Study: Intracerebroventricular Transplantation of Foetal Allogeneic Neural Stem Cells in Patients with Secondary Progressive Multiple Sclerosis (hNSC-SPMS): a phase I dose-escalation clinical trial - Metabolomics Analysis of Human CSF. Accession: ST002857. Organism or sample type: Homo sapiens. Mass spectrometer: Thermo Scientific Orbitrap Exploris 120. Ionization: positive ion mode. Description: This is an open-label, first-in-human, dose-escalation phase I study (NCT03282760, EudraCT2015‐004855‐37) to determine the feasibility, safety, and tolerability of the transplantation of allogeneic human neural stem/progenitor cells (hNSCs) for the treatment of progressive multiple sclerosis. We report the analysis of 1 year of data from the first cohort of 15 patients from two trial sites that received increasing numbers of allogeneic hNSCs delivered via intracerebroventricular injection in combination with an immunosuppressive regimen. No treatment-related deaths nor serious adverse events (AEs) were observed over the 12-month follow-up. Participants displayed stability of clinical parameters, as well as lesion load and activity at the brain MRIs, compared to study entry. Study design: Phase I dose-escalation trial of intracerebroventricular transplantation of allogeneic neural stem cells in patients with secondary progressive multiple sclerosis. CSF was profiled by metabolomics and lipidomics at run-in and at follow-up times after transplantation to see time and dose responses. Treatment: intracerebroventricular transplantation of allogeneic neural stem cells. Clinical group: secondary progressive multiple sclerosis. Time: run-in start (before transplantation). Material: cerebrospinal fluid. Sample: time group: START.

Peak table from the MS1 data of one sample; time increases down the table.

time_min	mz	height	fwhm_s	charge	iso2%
2.91	239.237	1.2e5	2	-	-
2.91	770.438	4.2e4	1	-	-
2.92	619.099	9.1e4	2	1	-
2.93	785.147	3.5e5	1	1	40
2.93	140.068	3.0e5	3	-	-
2.93	727.123	2.9e5	1	1	40
2.93	83.060	1.6e5	2	-	-
2.93	447.100	1.6e5	2	1	22
2.93	920.152	8.8e4	2	-	-
2.93	796.580	7.6e4	7	-	-
2.93	651.125	7.2e4	2	1	29
2.93	174.029	4.3e4	1	-	-
2.93	355.070	5.0e5	2	-	-
2.93	669.156	4.2e5	1	1	39
2.93	123.964	2.5e5	1	-	-
2.93	635.130	2.2e5	2	1	32
2.93	356.069	1.0e5	1	-	-
2.93	730.210	1.0e5	1	-	-
2.93	373.105	9.4e4	2	-	-
2.93	357.067	9.4e4	2	-	-
2.93	782.189	8.7e4	2	1	-
2.93	858.186	7.3e4	2	1	-
2.93	322.078	7.0e4	1	-	-
2.93	857.185	6.2e4	4	-	-
2.93	308.026	5.0e4	1	-	-
2.93	598.149	4.9e4	2	1	-
2.93	430.088	4.9e4	1	-	-
2.93	373.081	4.4e4	2	-	-
2.93	731.131	2.1e5	1	1	40
2.93	582.208	2.0e5	4	1	-
2.93	355.282	2.0e5	2	1	-
2.93	912.198	1.7e5	2	1	64
2.93	725.123	1.6e5	1	1	-
2.93	732.225	1.3e5	1	1	55
2.93	248.059	1.0e5	4	-	-
2.93	630.175	5.4e4	2	1	-
2.93	688.167	5.2e4	1	-	-
2.93	770.606	4.8e4	10	-	-
2.93	466.128	4.2e4	8	-	-
2.94	403.233	7.6e5	22	1	3
2.94	103.956	3.6e5	3	-	-
2.94	329.160	1.0e5	12	-	-
2.94	627.119	8.8e4	5	1	34
2.94	389.112	7.6e4	3	-	-
2.94	667.177	7.6e4	3	1	29
2.94	242.925	5.1e4	6	-	-
2.94	581.114	4.9e4	3	-	-
2.94	271.227	4.5e4	9	-	-
2.94	228.956	7.5e4	8	-	-
2.95	147.977	6.2e4	19	-	-
2.95	584.204	5.9e4	3	-	-
2.95	577.103	5.5e4	5	-	-
2.95	489.107	4.8e4	6	-	-
2.95	121.966	7.4e5	7	-	-
2.95	123.964	5.0e5	6	-	-
2.95	145.979	1.4e5	7	-	-
2.95	383.204	7.1e4	9	-	-
2.95	412.093	6.6e4	10	-	-
2.95	229.141	5.7e4	5	-	-
2.95	482.154	5.3e4	7	-	-
2.95	633.456	4.3e4	3	-	-
2.96	83.060	4.4e5	2	-	-
2.96	124.087	4.1e5	1	-	-
2.96	799.162	3.8e5	3	1	52
2.96	87.092	2.0e5	1	-	-
2.96	101.071	1.3e5	1	-	-
2.96	840.158	1.2e5	2	1	54
2.96	707.170	6.2e5	6	1	-
2.96	794.207	1.9e5	3	-	-
2.96	702.864	1.8e5	9	-	-
2.96	795.207	1.6e5	3	1	31
2.96	676.865	5.3e4	7	-	-
2.96	803.159	5.2e4	3	-	-
2.96	724.363	4.3e4	6	-	-
2.97	486.113	7.5e5	16	-	-
2.97	619.099	6.7e5	1	1	36
2.97	614.143	3.7e5	1	1	31
2.97	702.214	3.2e5	7	1	-
2.97	575.106	1.9e5	6	1	-
2.97	589.429	1.2e5	2	1	-
2.97	597.117	8.8e4	1	-	-
2.97	598.117	5.7e4	1	1	-
2.97	431.068	4.8e4	2	-	-
2.97	367.246	4.5e4	11	-	-
2.97	105.954	1.7e5	7	-	-
2.97	472.902	1.7e5	7	-	-
2.97	174.128	1.7e5	22	1	-
2.97	687.166	1.4e5	1	1	33
2.97	89.507	1.4e5	21	-	-
2.97	635.149	1.0e5	7	1	-
2.97	584.474	7.2e4	2	1	-
2.97	213.142	7.1e4	22	-	-
2.97	112.018	6.5e4	5	-	-
2.97	247.167	3.3e5	22	1	-
2.97	83.060	2.4e5	1	-	-
2.97	338.342	1.3e5	3	1	-
2.97	777.155	8.5e4	3	1	-
2.97	723.361	6.2e4	6	-	-
2.98	775.157	1.6e5	4	-	-
2.98	420.885	1.1e5	9	-	-
2.98	363.930	7.0e4	9	-	-
2.98	110.522	4.3e4	3	-	-
2.98	429.089	5.0e5	2	1	18
2.98	447.099	3.3e5	2	1	20
2.98	545.403	2.5e5	3	1	-
2.98	540.890	2.3e5	6	-	-
2.98	685.188	1.3e5	4	1	39
2.98	488.109	1.2e5	7	-	-
2.98	812.618	1.1e5	18	-	-
2.98	357.049	7.5e4	2	-	-
2.98	556.860	6.2e4	8	-	-
2.98	597.202	4.6e4	2	-	-
2.98	406.953	4.4e4	7	-	-
2.99	80.050	7.1e5	21	-	-
2.99	725.123	2.1e5	2	1	62
2.99	540.448	1.3e5	4	1	-
2.99	731.131	1.2e5	2	-	-
2.99	733.129	6.2e4	2	1	-
2.99	776.157	9.4e4	4	-	-
3.00	501.377	4.2e5	4	1	-
3.00	256.263	2.4e5	1	1	-
3.00	797.183	2.1e5	3	1	48
3.00	792.228	8.9e4	2	1	49
3.00	103.956	3.1e5	4	-	-
3.00	496.421	1.7e5	4	1	-
3.00	170.096	1.2e5	21	-	-
3.00	218.920	8.5e4	9	-	-
3.00	499.905	5.9e4	8	1	-
3.00	141.959	4.6e4	6	-	-
3.01	294.939	5.5e5	9	-	-
3.01	619.099	2.8e5	2	1	-
3.01	608.877	1.7e5	7	-	-
3.01	838.839	9.9e4	8	-	-
3.01	481.157	7.8e4	11	-	-
3.01	744.853	5.7e4	6	-	-
3.01	474.940	5.2e4	6	-	-
3.01	452.395	1.5e5	2	1	-
3.02	391.342	5.6e4	1	-	-
3.02	408.368	2.2e5	2	1	-
3.02	455.335	1.4e5	1	1	-
3.02	695.097	9.7e4	3	1	-
3.03	364.342	1.0e5	4	-	-
3.03	370.301	1.3e5	4	-	-
3.04	546.114	7.0e4	2	1	-
3.04	813.620	5.8e4	11	-	-
3.04	657.112	6.8e5	2	1	35
3.04	114.074	5.8e5	2	1	-
3.04	523.098	4.9e5	2	1	28
3.04	725.099	3.8e5	2	1	30
3.04	579.106	1.4e5	4	1	26
3.04	639.102	1.3e5	2	1	29
3.04	846.114	1.3e5	3	1	34
3.04	613.148	1.2e5	2	-	-
3.04	851.558	9.8e4	11	1	-
3.04	861.074	8.3e4	2	1	51
3.04	563.075	7.9e4	2	1	-
3.04	618.153	7.8e4	2	1	-
3.04	475.004	7.3e4	2	1	-
3.04	567.061	6.9e4	2	-	-
3.04	507.066	5.2e4	1	-	-
3.05	711.128	3.6e5	1	1	34
3.05	706.173	1.5e5	2	-	-
3.05	845.113	1.5e5	4	-	-
3.05	840.158	1.4e5	3	1	62
3.05	325.271	6.3e4	5	-	-
3.05	764.160	1.7e5	2	1	42
3.05	573.147	8.5e4	2	1	38
3.05	769.115	7.5e4	2	1	50
3.05	568.192	5.6e4	2	-	-
3.06	799.163	7.1e5	2	1	45
3.06	745.154	3.0e5	3	1	50
3.06	727.143	9.2e4	2	1	41
3.06	671.221	4.8e4	2	-	-
3.06	794.207	3.0e5	2	1	51
3.06	835.124	1.0e5	2	1	41
3.06	778.212	1.0e5	2	1	48
3.06	762.181	1.0e5	3	1	45
3.06	744.176	5.5e4	2	1	-
3.06	743.175	5.5e4	2	-	-
3.06	672.222	5.1e4	1	-	-
3.06	783.167	3.3e5	3	1	50
3.06	124.087	3.2e5	1	-	-
3.07	83.060	1.7e5	1	-	-
3.07	101.071	6.1e4	1	-	-
3.07	216.923	2.3e5	14	-	-
3.08	369.298	5.6e5	4	-	-
3.08	795.575	7.8e4	11	2	-
3.08	614.143	2.9e5	2	1	33
3.08	695.097	1.8e5	2	1	45
3.08	501.377	7.2e4	2	-	-
3.08	690.141	5.1e4	3	1	37
3.09	103.956	2.6e5	4	-	-
3.09	282.279	2.5e5	2	1	-
3.10	387.133	2.1e5	2	1	16
3.10	369.122	7.7e4	1	-	-
3.10	116.144	4.2e4	14	-	-
3.10	457.350	1.2e5	2	-	-
3.11	515.102	2.2e5	2	1	21
3.11	597.117	1.0e5	2	1	-
3.11	237.080	9.9e4	1	-	-
